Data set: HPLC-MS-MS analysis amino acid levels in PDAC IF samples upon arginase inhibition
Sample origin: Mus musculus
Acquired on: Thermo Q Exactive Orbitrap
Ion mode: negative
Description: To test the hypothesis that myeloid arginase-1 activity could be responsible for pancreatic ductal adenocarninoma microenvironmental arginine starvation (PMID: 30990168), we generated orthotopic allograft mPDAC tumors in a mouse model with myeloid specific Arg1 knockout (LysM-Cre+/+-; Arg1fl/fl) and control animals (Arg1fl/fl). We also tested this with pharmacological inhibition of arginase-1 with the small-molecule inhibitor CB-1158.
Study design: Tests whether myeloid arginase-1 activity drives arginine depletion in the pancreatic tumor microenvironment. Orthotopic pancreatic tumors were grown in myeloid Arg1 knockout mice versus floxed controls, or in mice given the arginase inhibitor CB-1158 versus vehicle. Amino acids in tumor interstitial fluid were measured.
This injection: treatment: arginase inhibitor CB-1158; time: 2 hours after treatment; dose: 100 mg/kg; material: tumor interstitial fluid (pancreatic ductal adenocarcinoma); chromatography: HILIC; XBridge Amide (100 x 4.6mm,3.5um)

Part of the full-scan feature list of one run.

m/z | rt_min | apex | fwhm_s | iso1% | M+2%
114.936 | 5.13 | 1.5e5 | 25 | - | -
160.936 | 5.13 | 1.2e5 | 23 | - | -
383.003 | 5.13 | 1.2e5 | 9 | - | -
159.939 | 5.13 | 9.1e4 | 35 | - | -
194.906 | 5.13 | 7.7e4 | 7 | - | -
209.854 | 5.13 | 6.6e4 | 7 | - | -
285.783 | 5.13 | 5.7e4 | 6 | - | -
92.026 | 5.13 | 3.8e4 | 130 | - | -
399.007 | 5.13 | 3.8e4 | 22 | - | -
193.880 | 5.13 | 3.8e4 | 6 | - | -
160.869 | 5.13 | 3.3e4 | 38 | - | -
99.009 | 5.16 | 8.9e5 | 12 | - | -
111.009 | 5.16 | 8.0e5 | 12 | - | -
347.026 | 5.16 | 4.5e5 | 9 | - | -
98.025 | 5.16 | 3.3e5 | 17 | - | -
216.015 | 5.16 | 3.2e5 | 12 | - | -
130.957 | 5.16 | 3.0e5 | 7 | - | -
117.929 | 5.16 | 2.9e5 | 11 | - | -
135.971 | 5.16 | 2.4e5 | 71 | - | -
391.978 | 5.16 | 1.4e5 | 7 | - | -
192.959 | 5.16 | 1.3e5 | 9 | - | -
156.002 | 5.16 | 1.2e5 | 25 | - | -
156.998 | 5.16 | 1.1e5 | 13 | - | -
169.878 | 5.16 | 9.8e4 | 33 | - | -
94.981 | 5.16 | 8.6e4 | 10 | - | -
336.971 | 5.16 | 5.0e4 | 6 | - | -
94.030 | 5.16 | 4.4e4 | 22 | - | -
194.956 | 5.16 | 3.8e4 | 7 | - | -
85.030 | 5.18 | 6.9e5 | 10 | - | -
165.019 | 5.18 | 5.0e5 | 10 | - | -
135.945 | 5.18 | 3.8e5 | 6 | - | -
267.196 | 5.18 | 2.3e5 | 10 | - | -
143.035 | 5.18 | 2.1e5 | 10 | - | -
172.958 | 5.18 | 2.1e5 | 9 | - | -
263.041 | 5.18 | 1.8e5 | 4 | - | -
163.113 | 5.18 | 1.7e5 | 6 | - | -
277.158 | 5.18 | 1.6e5 | 4 | - | -
137.941 | 5.18 | 1.5e5 | 4 | - | -
395.275 | 5.18 | 1.5e5 | 24 | - | -
301.052 | 5.18 | 1.5e5 | 7 | - | -
151.040 | 5.18 | 1.5e5 | 10 | - | -
311.169 | 5.18 | 1.3e5 | 12 | - | -
325.185 | 5.18 | 1.1e5 | 13 | - | -
167.108 | 5.18 | 1.0e5 | 9 | - | -
293.176 | 5.18 | 8.5e4 | 9 | - | -
83.014 | 5.18 | 8.1e4 | 10 | - | -
118.927 | 5.18 | 6.4e4 | 6 | - | -
365.247 | 5.18 | 6.2e4 | 27 | - | -
339.200 | 5.18 | 4.4e4 | 9 | - | -
299.259 | 5.18 | 4.0e4 | 14 | - | -
241.072 | 5.20 | 7.4e5 | 4 | - | -
243.197 | 5.20 | 5.0e5 | 6 | - | -
447.135 | 5.20 | 4.5e5 | 6 | - | -
177.041 | 5.20 | 4.0e5 | 7 | - | -
255.088 | 5.20 | 3.8e5 | 4 | - | -
249.078 | 5.20 | 2.9e5 | 4 | - | -
181.051 | 5.20 | 2.8e5 | 7 | - | -
163.040 | 5.20 | 2.2e5 | 7 | - | -
313.239 | 5.20 | 2.0e5 | 9 | 17 | -
267.090 | 5.20 | 1.7e5 | 9 | - | -
126.936 | 5.20 | 1.6e5 | 7 | - | -
236.079 | 5.20 | 1.6e5 | 6 | - | -
175.025 | 5.20 | 1.5e5 | 7 | - | -
387.167 | 5.20 | 1.3e5 | 4 | - | -
168.030 | 5.20 | 6.6e4 | 6 | - | -
207.103 | 5.20 | 5.3e4 | 6 | - | -
333.111 | 5.23 | 8.2e5 | 7 | 17 | 29
253.145 | 5.23 | 6.6e5 | 6 | - | -
211.134 | 5.23 | 5.2e5 | 7 | - | -
483.177 | 5.23 | 2.9e5 | 7 | - | -
205.160 | 5.23 | 2.6e5 | 42 | 17 | -
141.092 | 5.23 | 2.6e5 | 9 | - | -
171.078 | 5.23 | 2.6e5 | 6 | - | -
227.033 | 5.23 | 2.4e5 | 7 | - | -
205.035 | 5.23 | 2.2e5 | 10 | - | -
221.082 | 5.23 | 2.2e5 | 6 | - | -
211.059 | 5.23 | 2.2e5 | 6 | - | -
252.161 | 5.23 | 2.0e5 | 6 | - | -
183.103 | 5.23 | 1.6e5 | 8 | - | -
250.166 | 5.23 | 1.6e5 | 6 | - | -
201.150 | 5.23 | 1.4e5 | 7 | - | -
270.208 | 5.23 | 1.4e5 | 6 | - | -
285.207 | 5.23 | 1.4e5 | 6 | - | -
335.223 | 5.23 | 1.4e5 | 6 | - | -
95.025 | 5.23 | 1.4e5 | 9 | - | -
290.197 | 5.23 | 1.4e5 | 4 | - | -
467.203 | 5.23 | 1.3e5 | 6 | - | -
209.118 | 5.23 | 1.3e5 | 7 | - | -
227.165 | 5.23 | 1.2e5 | 9 | - | -
199.134 | 5.23 | 1.2e5 | 10 | - | -
315.255 | 5.23 | 1.2e5 | 7 | - | -
283.192 | 5.23 | 1.2e5 | 6 | - | -
317.197 | 5.23 | 1.2e5 | 6 | - | -
497.167 | 5.23 | 1.1e5 | 6 | - | -
240.161 | 5.23 | 1.1e5 | 6 | - | -
163.061 | 5.23 | 1.1e5 | 9 | - | -
177.092 | 5.23 | 1.0e5 | 6 | - | -
287.223 | 5.23 | 1.0e5 | 6 | - | -
197.118 | 5.23 | 9.7e4 | 7 | - | -
281.176 | 5.23 | 9.0e4 | 6 | - | -
209.095 | 5.23 | 9.0e4 | 6 | - | -
126.056 | 5.23 | 8.1e4 | 10 | - | -
155.108 | 5.23 | 8.0e4 | 10 | - | -
201.113 | 5.23 | 7.5e4 | 8 | - | -
155.072 | 5.23 | 7.0e4 | 9 | - | -
389.270 | 5.23 | 6.3e4 | 6 | - | -
153.056 | 5.23 | 6.0e4 | 6 | - | -
198.041 | 5.23 | 5.3e4 | 6 | - | -
153.020 | 5.23 | 5.0e4 | 10 | - | -
180.067 | 5.23 | 4.0e4 | 6 | - | -
125.025 | 5.23 | 4.0e4 | 19 | - | -
164.035 | 5.25 | 4.0e5 | 6 | - | -
101.061 | 5.25 | 3.9e5 | 11 | - | -
333.208 | 5.25 | 3.7e5 | 7 | 20 | -
209.082 | 5.25 | 3.2e5 | 6 | - | -
229.058 | 5.25 | 3.0e5 | 7 | - | -
173.118 | 5.25 | 2.8e5 | 11 | - | -
389.192 | 5.25 | 2.4e5 | 7 | 18 | -
226.145 | 5.25 | 2.3e5 | 7 | - | -
353.234 | 5.25 | 2.1e5 | 6 | - | -
87.020 | 5.25 | 1.9e5 | 7 | - | -
178.051 | 5.25 | 1.7e5 | 7 | - | -
114.020 | 5.25 | 1.7e5 | 8 | - | -
192.083 | 5.25 | 1.6e5 | 10 | - | -
345.208 | 5.25 | 1.4e5 | 6 | - | -
281.044 | 5.25 | 1.3e5 | 7 | - | -
250.145 | 5.25 | 1.1e5 | 6 | - | -
414.214 | 5.25 | 1.1e5 | 6 | - | -
329.234 | 5.25 | 1.0e5 | 7 | - | -
315.197 | 5.25 | 9.8e4 | 6 | - | -
228.160 | 5.25 | 9.6e4 | 6 | - | -
193.108 | 5.25 | 9.3e4 | 7 | - | -
227.129 | 5.25 | 8.9e4 | 6 | - | -
255.160 | 5.25 | 8.7e4 | 10 | - | -
239.129 | 5.25 | 8.0e4 | 8 | - | -
399.189 | 5.25 | 7.2e4 | 4 | - | -
127.077 | 5.25 | 6.9e4 | 14 | - | -
341.271 | 5.25 | 6.9e4 | 6 | - | -
339.255 | 5.25 | 6.6e4 | 7 | - | -
337.239 | 5.25 | 6.4e4 | 10 | - | -
156.046 | 5.25 | 6.3e4 | 6 | - | -
139.051 | 5.25 | 5.0e4 | 151 | - | -
389.211 | 5.25 | 4.2e4 | 6 | - | -
127.051 | 5.25 | 3.6e4 | 130 | - | -
115.077 | 5.27 | 8.2e5 | 11 | - | -
355.224 | 5.27 | 3.6e5 | 8 | 24 | -
91.030 | 5.27 | 1.7e5 | 8 | - | -
162.056 | 5.27 | 5.4e4 | 7 | - | -
230.964 | 5.27 | 4.9e4 | 6 | - | -
80.966 | 5.27 | 3.5e4 | 6 | - | -
154.037 | 5.30 | 5.2e4 | 6 | - | -
225.161 | 5.32 | 5.9e5 | 11 | 12 | -
393.278 | 5.32 | 4.5e5 | 14 | 20 | -
349.239 | 5.32 | 8.6e4 | 7 | - | -
136.012 | 5.32 | 7.0e4 | 8 | - | -
222.114 | 5.32 | 5.4e4 | 10 | - | -
113.061 | 5.32 | 5.0e4 | 43 | - | -
160.936 | 5.32 | 4.9e4 | 27 | - | -
396.279 | 5.32 | 3.6e4 | 10 | - | -
309.029 | 5.34 | 7.0e5 | 10 | 10 | -
361.181 | 5.34 | 4.2e5 | 7 | 16 | -
121.041 | 5.34 | 3.2e5 | 8 | - | -
288.157 | 5.34 | 2.4e5 | 11 | - | -
271.166 | 5.34 | 1.9e5 | 10 | - | -
79.958 | 5.34 | 1.4e5 | 7 | - | -
268.167 | 5.34 | 1.3e5 | 10 | - | -
498.290 | 5.34 | 1.2e5 | 14 | - | -
208.975 | 5.34 | 5.8e4 | 8 | - | -
262.135 | 5.34 | 5.3e4 | 7 | - | -
127.113 | 5.34 | 5.1e4 | 11 | - | -
116.080 | 5.34 | 4.8e4 | 14 | - | -
164.986 | 5.34 | 4.4e4 | 6 | - | -
445.187 | 5.34 | 3.5e4 | 43 | - | -
123.056 | 5.34 | 3.4e4 | 82 | - | -
269.025 | 5.34 | 3.2e4 | 7 | - | -
163.044 | 5.34 | 2.8e4 | 7 | - | -
345.120 | 5.34 | 2.4e4 | 11 | - | -
117.071 | 5.37 | 2.2e5 | 9 | - | -
237.098 | 5.37 | 1.0e5 | 11 | - | -
181.062 | 5.37 | 7.2e4 | 10 | - | -
115.035 | 5.37 | 3.8e4 | 13 | - | -
132.955 | 5.37 | 3.2e4 | 29 | - | -
213.053 | 5.37 | 3.0e4 | 6 | - | -
163.077 | 5.39 | 6.0e5 | 10 | 9 | -
341.209 | 5.39 | 4.6e5 | 11 | 23 | -
359.190 | 5.39 | 3.1e5 | 11 | 20 | -
208.935 | 5.39 | 1.5e5 | 19 | - | -
140.969 | 5.39 | 1.2e5 | 14 | - | -
474.265 | 5.39 | 1.1e5 | 13 | - | -
108.902 | 5.39 | 1.0e5 | 19 | - | -
267.028 | 5.39 | 1.0e5 | 13 | - | -
210.932 | 5.39 | 7.2e4 | 17 | - | -
266.161 | 5.39 | 4.2e4 | 7 | - | -
115.044 | 5.39 | 4.2e4 | 14 | - | -
228.205 | 5.39 | 3.2e4 | 34 | - | -
243.028 | 5.39 | 3.2e4 | 30 | - | -
220.095 | 5.39 | 3.1e4 | 6 | - | -
157.062 | 5.39 | 3.0e4 | 27 | - | -
122.073 | 5.39 | 2.9e4 | 34 | - | -
141.062 | 5.39 | 2.2e4 | 17 | - | -
